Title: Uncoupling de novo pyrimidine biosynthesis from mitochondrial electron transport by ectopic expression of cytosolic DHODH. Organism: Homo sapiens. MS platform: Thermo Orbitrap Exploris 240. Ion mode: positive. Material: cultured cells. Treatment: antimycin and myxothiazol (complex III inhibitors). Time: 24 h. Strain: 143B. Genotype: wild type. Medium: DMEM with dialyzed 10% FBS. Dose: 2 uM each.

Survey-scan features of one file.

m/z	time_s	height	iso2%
100.076	24	4.2e6	-
104.071	30	1.6e6	-
212.095	41	3.5e6	-
104.071	45	1.7e6	-
171.113	46	1.6e6	-
104.071	48	1.7e6	-
212.095	56	3.6e6	-
104.071	64	2.3e6	-
212.095	65	5.7e6	-
549.281	65	3.9e6	7
535.265	65	1.9e6	7
265.082	65	1.6e6	-
521.250	66	2.3e6	7
194.085	66	1.2e6	-
440.154	67	1.5e6	-
488.222	68	1.4e6	4
488.203	70	2.1e8	8
456.177	70	3.4e7	8
439.151	70	6.4e6	-
760.585	70	3.7e6	-
100.076	70	3.1e6	-
391.284	70	2.7e6	5
786.601	70	1.7e6	-
474.188	71	1.8e6	9
504.199	72	3.1e6	9
488.185	72	1.3e6	6
104.071	73	1.9e6	-
294.206	77	1.6e6	-
414.285	78	1.9e6	5
158.154	82	2.2e6	-
267.123	82	1.4e6	-
404.207	83	1.9e7	3
387.180	83	1.8e7	3
296.258	83	3.6e6	-
335.106	84	5.0e7	5
160.043	84	1.6e7	5
176.071	84	8.8e6	-
357.088	84	7.8e6	5
352.133	84	3.3e6	4
438.169	84	3.1e6	4
